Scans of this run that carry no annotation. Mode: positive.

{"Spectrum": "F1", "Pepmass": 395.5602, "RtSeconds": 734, "ions": [
  {"MZ": 195.143, "ab": 3},
  {"MZ": 215.064, "ab": 7},
  {"MZ": 251.161, "ab": 11},
  {"MZ": 253.147, "ab": 5},
  {"MZ": 269.200, "ab": 19},
  {"MZ": 271.215, "ab": 5},
  {"MZ": 283.244, "ab": 4},
  {"MZ": 293.204, "ab": 12},
  {"MZ": 307.258, "ab": 13},
  {"MZ": 311.224, "ab": 45},
  {"MZ": 312.149, "ab": 6},
  {"MZ": 325.208, "ab": 13},
  {"MZ": 335.252, "ab": 7},
  {"MZ": 353.213, "ab": 4},
  {"MZ": 376.865, "ab": 3},
  {"MZ": 377.297, "ab": 100},
  {"MZ": 378.273, "ab": 13}
]}

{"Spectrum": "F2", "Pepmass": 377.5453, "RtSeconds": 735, "ions": [
  {"MZ": 133.059, "ab": 16},
  {"MZ": 155.035, "ab": 16},
  {"MZ": 157.102, "ab": 88},
  {"MZ": 159.107, "ab": 86},
  {"MZ": 171.105, "ab": 100},
  {"MZ": 187.217, "ab": 22},
  {"MZ": 195.052, "ab": 34},
  {"MZ": 197.029, "ab": 32},
  {"MZ": 211.141, "ab": 43},
  {"MZ": 250.132, "ab": 21},
  {"MZ": 251.135, "ab": 21},
  {"MZ": 253.153, "ab": 88},
  {"MZ": 270.939, "ab": 17},
  {"MZ": 293.112, "ab": 30},
  {"MZ": 340.289, "ab": 17},
  {"MZ": 346.269, "ab": 16},
  {"MZ": 358.290, "ab": 17},
  {"MZ": 359.252, "ab": 15}
]}

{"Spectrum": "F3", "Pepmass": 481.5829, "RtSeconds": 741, "ions": [
  {"MZ": 283.162, "ab": 7},
  {"MZ": 355.210, "ab": 100},
  {"MZ": 356.196, "ab": 19},
  {"MZ": 465.318, "ab": 16}
]}

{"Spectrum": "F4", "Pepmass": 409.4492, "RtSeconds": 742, "ions": [
  {"MZ": 195.127, "ab": 10},
  {"MZ": 199.109, "ab": 13},
  {"MZ": 211.139, "ab": 81},
  {"MZ": 212.135, "ab": 9},
  {"MZ": 213.106, "ab": 10},
  {"MZ": 225.110, "ab": 9},
  {"MZ": 251.146, "ab": 17},
  {"MZ": 255.204, "ab": 10},
  {"MZ": 267.149, "ab": 21},
  {"MZ": 269.152, "ab": 100},
  {"MZ": 270.185, "ab": 17},
  {"MZ": 283.146, "ab": 9},
  {"MZ": 285.143, "ab": 19},
  {"MZ": 321.231, "ab": 10},
  {"MZ": 390.301, "ab": 10},
  {"MZ": 390.843, "ab": 19},
  {"MZ": 391.269, "ab": 89},
  {"MZ": 392.316, "ab": 20}
]}

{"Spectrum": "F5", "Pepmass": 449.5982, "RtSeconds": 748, "ions": [
  {"MZ": 212.178, "ab": 18},
  {"MZ": 227.115, "ab": 18},
  {"MZ": 322.897, "ab": 11},
  {"MZ": 337.094, "ab": 28},
  {"MZ": 340.147, "ab": 10},
  {"MZ": 341.241, "ab": 25},
  {"MZ": 358.115, "ab": 20},
  {"MZ": 393.147, "ab": 29},
  {"MZ": 399.961, "ab": 12},
  {"MZ": 405.210, "ab": 14},
  {"MZ": 413.240, "ab": 12},
  {"MZ": 422.178, "ab": 14},
  {"MZ": 429.865, "ab": 11},
  {"MZ": 431.289, "ab": 52},
  {"MZ": 432.369, "ab": 25},
  {"MZ": 432.898, "ab": 13},
  {"MZ": 433.276, "ab": 100},
  {"MZ": 443.308, "ab": 26}
]}

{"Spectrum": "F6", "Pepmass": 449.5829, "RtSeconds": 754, "ions": [
  {"MZ": 245.084, "ab": 8},
  {"MZ": 282.928, "ab": 19},
  {"MZ": 293.084, "ab": 10},
  {"MZ": 304.991, "ab": 13},
  {"MZ": 319.184, "ab": 13},
  {"MZ": 320.304, "ab": 11},
  {"MZ": 324.334, "ab": 9},
  {"MZ": 359.241, "ab": 11},
  {"MZ": 388.837, "ab": 14},
  {"MZ": 392.210, "ab": 10},
  {"MZ": 393.272, "ab": 13},
  {"MZ": 394.241, "ab": 9},
  {"MZ": 415.011, "ab": 10},
  {"MZ": 429.128, "ab": 10},
  {"MZ": 431.303, "ab": 100},
  {"MZ": 432.192, "ab": 22},
  {"MZ": 432.403, "ab": 12},
  {"MZ": 433.343, "ab": 21}
]}

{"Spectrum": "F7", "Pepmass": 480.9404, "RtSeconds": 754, "ions": [
  {"MZ": 303.067, "ab": 6},
  {"MZ": 318.101, "ab": 10},
  {"MZ": 319.088, "ab": 5},
  {"MZ": 433.262, "ab": 25},
  {"MZ": 434.234, "ab": 8},
  {"MZ": 443.239, "ab": 50},
  {"MZ": 444.265, "ab": 14},
  {"MZ": 461.250, "ab": 100},
  {"MZ": 462.255, "ab": 34},
  {"MZ": 463.249, "ab": 7},
  {"MZ": 465.296, "ab": 6}
]}

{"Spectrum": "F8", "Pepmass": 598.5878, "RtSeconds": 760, "ions": [
  {"MZ": 177.105, "ab": 3},
  {"MZ": 221.102, "ab": 4},
  {"MZ": 371.197, "ab": 25},
  {"MZ": 493.353, "ab": 4},
  {"MZ": 581.350, "ab": 100},
  {"MZ": 582.366, "ab": 18}
]}

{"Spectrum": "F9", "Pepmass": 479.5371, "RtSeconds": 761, "ions": [
  {"MZ": 303.097, "ab": 10},
  {"MZ": 304.019, "ab": 4},
  {"MZ": 351.102, "ab": 4},
  {"MZ": 355.223, "ab": 7},
  {"MZ": 371.245, "ab": 5},
  {"MZ": 397.227, "ab": 4},
  {"MZ": 415.300, "ab": 5},
  {"MZ": 433.225, "ab": 22},
  {"MZ": 434.223, "ab": 17},
  {"MZ": 435.357, "ab": 10},
  {"MZ": 439.086, "ab": 8},
  {"MZ": 443.260, "ab": 39},
  {"MZ": 444.217, "ab": 8},
  {"MZ": 445.247, "ab": 5},
  {"MZ": 451.243, "ab": 10},
  {"MZ": 461.263, "ab": 100},
  {"MZ": 462.242, "ab": 20},
  {"MZ": 463.218, "ab": 12}
]}

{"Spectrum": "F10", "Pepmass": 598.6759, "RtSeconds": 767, "ions": [
  {"MZ": 221.198, "ab": 3},
  {"MZ": 343.193, "ab": 5},
  {"MZ": 371.182, "ab": 17},
  {"MZ": 493.316, "ab": 6},
  {"MZ": 580.480, "ab": 4},
  {"MZ": 581.330, "ab": 100},
  {"MZ": 582.276, "ab": 12},
  {"MZ": 582.460, "ab": 4}
]}

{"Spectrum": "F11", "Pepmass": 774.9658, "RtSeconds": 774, "ions": [
  {"MZ": 265.117, "ab": 3},
  {"MZ": 298.901, "ab": 4},
  {"MZ": 299.160, "ab": 5},
  {"MZ": 309.194, "ab": 5},
  {"MZ": 343.266, "ab": 5},
  {"MZ": 353.221, "ab": 4},
  {"MZ": 547.266, "ab": 16},
  {"MZ": 548.270, "ab": 4},
  {"MZ": 669.233, "ab": 3},
  {"MZ": 713.395, "ab": 5},
  {"MZ": 757.447, "ab": 100},
  {"MZ": 758.444, "ab": 26}
]}

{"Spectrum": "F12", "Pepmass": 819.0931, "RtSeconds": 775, "ions": [
  {"MZ": 265.202, "ab": 4},
  {"MZ": 299.196, "ab": 8},
  {"MZ": 309.157, "ab": 6},
  {"MZ": 329.772, "ab": 3},
  {"MZ": 342.944, "ab": 6},
  {"MZ": 343.233, "ab": 5},
  {"MZ": 353.083, "ab": 9},
  {"MZ": 379.210, "ab": 3},
  {"MZ": 503.151, "ab": 4},
  {"MZ": 581.496, "ab": 3},
  {"MZ": 591.269, "ab": 18},
  {"MZ": 757.450, "ab": 5},
  {"MZ": 801.060, "ab": 11},
  {"MZ": 801.479, "ab": 100},
  {"MZ": 802.328, "ab": 20},
  {"MZ": 802.565, "ab": 5}
]}

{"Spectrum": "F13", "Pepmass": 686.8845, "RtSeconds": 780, "ions": [
  {"MZ": 221.108, "ab": 6},
  {"MZ": 265.171, "ab": 4},
  {"MZ": 299.359, "ab": 4},
  {"MZ": 309.101, "ab": 4},
  {"MZ": 343.123, "ab": 5},
  {"MZ": 449.413, "ab": 4},
  {"MZ": 459.270, "ab": 23},
  {"MZ": 493.324, "ab": 3},
  {"MZ": 537.292, "ab": 4},
  {"MZ": 581.376, "ab": 7},
  {"MZ": 625.356, "ab": 8},
  {"MZ": 626.043, "ab": 3},
  {"MZ": 669.409, "ab": 100},
  {"MZ": 670.417, "ab": 21}
]}

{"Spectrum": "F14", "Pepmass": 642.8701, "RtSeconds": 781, "ions": [
  {"MZ": 221.059, "ab": 4},
  {"MZ": 299.268, "ab": 8},
  {"MZ": 327.198, "ab": 3},
  {"MZ": 343.154, "ab": 5},
  {"MZ": 415.233, "ab": 23},
  {"MZ": 416.263, "ab": 4},
  {"MZ": 537.350, "ab": 6},
  {"MZ": 624.808, "ab": 3},
  {"MZ": 625.364, "ab": 100},
  {"MZ": 626.385, "ab": 22},
  {"MZ": 627.417, "ab": 3}
]}

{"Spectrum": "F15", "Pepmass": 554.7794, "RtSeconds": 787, "ions": [
  {"MZ": 327.203, "ab": 14},
  {"MZ": 343.179, "ab": 5},
  {"MZ": 537.358, "ab": 100},
  {"MZ": 538.318, "ab": 28}
]}

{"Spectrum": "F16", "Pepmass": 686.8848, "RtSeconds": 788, "ions": [
  {"MZ": 265.141, "ab": 7},
  {"MZ": 299.267, "ab": 10},
  {"MZ": 309.207, "ab": 5},
  {"MZ": 311.311, "ab": 9},
  {"MZ": 343.030, "ab": 5},
  {"MZ": 343.321, "ab": 9},
  {"MZ": 415.254, "ab": 5},
  {"MZ": 459.223, "ab": 29},
  {"MZ": 581.343, "ab": 6},
  {"MZ": 625.400, "ab": 6},
  {"MZ": 626.386, "ab": 6},
  {"MZ": 667.865, "ab": 5},
  {"MZ": 668.498, "ab": 4},
  {"MZ": 668.959, "ab": 21},
  {"MZ": 669.367, "ab": 100},
  {"MZ": 670.286, "ab": 16},
  {"MZ": 670.486, "ab": 5},
  {"MZ": 671.344, "ab": 5}
]}

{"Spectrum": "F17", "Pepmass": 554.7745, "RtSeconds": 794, "ions": [
  {"MZ": 327.189, "ab": 16},
  {"MZ": 328.173, "ab": 3},
  {"MZ": 343.183, "ab": 3},
  {"MZ": 537.350, "ab": 100},
  {"MZ": 538.262, "ab": 24}
]}

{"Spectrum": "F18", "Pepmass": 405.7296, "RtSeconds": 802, "ions": [
  {"MZ": 133.090, "ab": 14},
  {"MZ": 151.096, "ab": 4},
  {"MZ": 177.051, "ab": 13},
  {"MZ": 195.043, "ab": 100},
  {"MZ": 215.191, "ab": 4},
  {"MZ": 360.308, "ab": 3},
  {"MZ": 361.260, "ab": 6},
  {"MZ": 387.262, "ab": 7},
  {"MZ": 387.801, "ab": 3}
]}

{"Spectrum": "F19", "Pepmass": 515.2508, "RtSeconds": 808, "ions": [
  {"MZ": 240.304, "ab": 29},
  {"MZ": 276.262, "ab": 6},
  {"MZ": 395.311, "ab": 68},
  {"MZ": 396.283, "ab": 13},
  {"MZ": 411.273, "ab": 5},
  {"MZ": 422.510, "ab": 100},
  {"MZ": 435.311, "ab": 20},
  {"MZ": 436.282, "ab": 5},
  {"MZ": 451.371, "ab": 5},
  {"MZ": 469.310, "ab": 25},
  {"MZ": 470.318, "ab": 8},
  {"MZ": 495.322, "ab": 8},
  {"MZ": 496.310, "ab": 14},
  {"MZ": 497.276, "ab": 8},
  {"MZ": 498.307, "ab": 8},
  {"MZ": 504.783, "ab": 14},
  {"MZ": 505.291, "ab": 6},
  {"MZ": 506.253, "ab": 6}
]}

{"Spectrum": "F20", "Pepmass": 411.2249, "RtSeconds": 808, "ions": [
  {"MZ": 173.096, "ab": 25},
  {"MZ": 191.068, "ab": 36},
  {"MZ": 243.172, "ab": 21},
  {"MZ": 253.116, "ab": 23},
  {"MZ": 267.185, "ab": 48},
  {"MZ": 269.172, "ab": 36},
  {"MZ": 283.111, "ab": 24},
  {"MZ": 284.131, "ab": 39},
  {"MZ": 285.136, "ab": 61},
  {"MZ": 287.180, "ab": 41},
  {"MZ": 313.141, "ab": 22},
  {"MZ": 323.219, "ab": 28},
  {"MZ": 341.258, "ab": 33},
  {"MZ": 351.259, "ab": 36},
  {"MZ": 353.304, "ab": 87},
  {"MZ": 391.338, "ab": 32},
  {"MZ": 392.272, "ab": 60},
  {"MZ": 393.299, "ab": 100}
]}

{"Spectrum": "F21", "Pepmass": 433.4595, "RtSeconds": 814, "ions": [
  {"MZ": 135.116, "ab": 40},
  {"MZ": 175.053, "ab": 47},
  {"MZ": 239.120, "ab": 20},
  {"MZ": 243.241, "ab": 42},
  {"MZ": 283.134, "ab": 39},
  {"MZ": 288.989, "ab": 14},
  {"MZ": 291.084, "ab": 35},
  {"MZ": 305.143, "ab": 5},
  {"MZ": 313.329, "ab": 6},
  {"MZ": 368.993, "ab": 29},
  {"MZ": 369.277, "ab": 29},
  {"MZ": 390.208, "ab": 10},
  {"MZ": 405.304, "ab": 16},
  {"MZ": 414.270, "ab": 11},
  {"MZ": 415.258, "ab": 76},
  {"MZ": 416.178, "ab": 23},
  {"MZ": 417.145, "ab": 100},
  {"MZ": 419.174, "ab": 9}
]}

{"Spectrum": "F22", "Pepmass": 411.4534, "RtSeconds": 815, "ions": [
  {"MZ": 147.113, "ab": 5},
  {"MZ": 161.071, "ab": 5},
  {"MZ": 173.077, "ab": 6},
  {"MZ": 191.113, "ab": 9},
  {"MZ": 227.102, "ab": 9},
  {"MZ": 229.120, "ab": 9},
  {"MZ": 241.166, "ab": 7},
  {"MZ": 267.186, "ab": 11},
  {"MZ": 269.220, "ab": 26},
  {"MZ": 271.119, "ab": 6},
  {"MZ": 285.146, "ab": 11},
  {"MZ": 287.220, "ab": 9},
  {"MZ": 323.210, "ab": 6},
  {"MZ": 341.243, "ab": 9},
  {"MZ": 353.254, "ab": 100},
  {"MZ": 354.233, "ab": 26},
  {"MZ": 393.304, "ab": 21},
  {"MZ": 394.294, "ab": 5}
]}

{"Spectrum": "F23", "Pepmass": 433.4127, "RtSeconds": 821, "ions": [
  {"MZ": 147.053, "ab": 13},
  {"MZ": 157.111, "ab": 14},
  {"MZ": 286.084, "ab": 11},
  {"MZ": 289.218, "ab": 16},
  {"MZ": 311.238, "ab": 20},
  {"MZ": 312.239, "ab": 44},
  {"MZ": 326.334, "ab": 21},
  {"MZ": 335.366, "ab": 13},
  {"MZ": 356.272, "ab": 12},
  {"MZ": 359.179, "ab": 15},
  {"MZ": 365.136, "ab": 13},
  {"MZ": 367.086, "ab": 16},
  {"MZ": 379.397, "ab": 27},
  {"MZ": 397.327, "ab": 16},
  {"MZ": 399.234, "ab": 13},
  {"MZ": 414.816, "ab": 26},
  {"MZ": 415.201, "ab": 100},
  {"MZ": 416.205, "ab": 27}
]}

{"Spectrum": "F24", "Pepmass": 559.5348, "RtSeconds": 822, "ions": [
  {"MZ": 239.096, "ab": 3},
  {"MZ": 269.240, "ab": 7},
  {"MZ": 276.304, "ab": 5},
  {"MZ": 373.291, "ab": 3},
  {"MZ": 411.266, "ab": 5},
  {"MZ": 419.130, "ab": 4},
  {"MZ": 439.350, "ab": 100},
  {"MZ": 440.400, "ab": 20},
  {"MZ": 441.321, "ab": 3},
  {"MZ": 479.312, "ab": 24},
  {"MZ": 480.396, "ab": 3},
  {"MZ": 491.320, "ab": 5},
  {"MZ": 513.251, "ab": 4},
  {"MZ": 517.162, "ab": 3},
  {"MZ": 541.298, "ab": 7},
  {"MZ": 542.421, "ab": 4},
  {"MZ": 543.054, "ab": 5}
]}

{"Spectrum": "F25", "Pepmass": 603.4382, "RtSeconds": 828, "ions": [
  {"MZ": 483.356, "ab": 100},
  {"MZ": 484.351, "ab": 29},
  {"MZ": 485.340, "ab": 3},
  {"MZ": 523.328, "ab": 23},
  {"MZ": 524.291, "ab": 5}
]}

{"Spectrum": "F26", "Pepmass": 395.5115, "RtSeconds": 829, "ions": [
  {"MZ": 241.133, "ab": 8},
  {"MZ": 251.169, "ab": 35},
  {"MZ": 253.193, "ab": 13},
  {"MZ": 267.199, "ab": 10},
  {"MZ": 268.198, "ab": 30},
  {"MZ": 269.182, "ab": 50},
  {"MZ": 270.190, "ab": 14},
  {"MZ": 271.197, "ab": 16},
  {"MZ": 283.229, "ab": 8},
  {"MZ": 293.229, "ab": 41},
  {"MZ": 307.231, "ab": 21},
  {"MZ": 311.196, "ab": 93},
  {"MZ": 312.223, "ab": 20},
  {"MZ": 325.238, "ab": 12},
  {"MZ": 335.247, "ab": 11},
  {"MZ": 376.328, "ab": 13},
  {"MZ": 377.322, "ab": 100},
  {"MZ": 378.298, "ab": 23}
]}

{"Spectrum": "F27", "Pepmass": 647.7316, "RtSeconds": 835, "ions": [
  {"MZ": 527.387, "ab": 100},
  {"MZ": 528.342, "ab": 32},
  {"MZ": 529.388, "ab": 7},
  {"MZ": 567.360, "ab": 11}
]}

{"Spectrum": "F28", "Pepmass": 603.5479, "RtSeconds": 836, "ions": [
  {"MZ": 483.343, "ab": 100},
  {"MZ": 484.332, "ab": 25},
  {"MZ": 485.293, "ab": 6},
  {"MZ": 499.353, "ab": 6},
  {"MZ": 523.309, "ab": 24},
  {"MZ": 524.380, "ab": 10},
  {"MZ": 584.732, "ab": 4},
  {"MZ": 585.200, "ab": 4}
]}

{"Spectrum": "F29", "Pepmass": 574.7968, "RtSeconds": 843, "ions": [
  {"MZ": 259.250, "ab": 10},
  {"MZ": 276.276, "ab": 10},
  {"MZ": 277.287, "ab": 10},
  {"MZ": 280.255, "ab": 22},
  {"MZ": 291.154, "ab": 3},
  {"MZ": 336.142, "ab": 3},
  {"MZ": 376.364, "ab": 12},
  {"MZ": 394.297, "ab": 9},
  {"MZ": 510.495, "ab": 4},
  {"MZ": 526.620, "ab": 4},
  {"MZ": 527.570, "ab": 4},
  {"MZ": 538.487, "ab": 44},
  {"MZ": 539.511, "ab": 24},
  {"MZ": 540.450, "ab": 6},
  {"MZ": 556.504, "ab": 100},
  {"MZ": 557.507, "ab": 40},
  {"MZ": 558.464, "ab": 6},
  {"MZ": 559.227, "ab": 3}
]}

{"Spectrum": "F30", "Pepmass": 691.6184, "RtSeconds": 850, "ions": [
  {"MZ": 309.288, "ab": 15},
  {"MZ": 311.289, "ab": 4},
  {"MZ": 505.306, "ab": 4},
  {"MZ": 571.373, "ab": 100},
  {"MZ": 572.402, "ab": 30},
  {"MZ": 573.409, "ab": 5},
  {"MZ": 611.322, "ab": 4},
  {"MZ": 675.479, "ab": 3}
]}

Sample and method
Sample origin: Fungi
Acquired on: amaZon X
Preparation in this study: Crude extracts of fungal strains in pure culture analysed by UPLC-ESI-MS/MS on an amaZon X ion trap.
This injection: material: crude extract of pure fungal culture; setting: root endosphere isolate; method: UPLC-ESI-MS/MS, amaZon X
Title: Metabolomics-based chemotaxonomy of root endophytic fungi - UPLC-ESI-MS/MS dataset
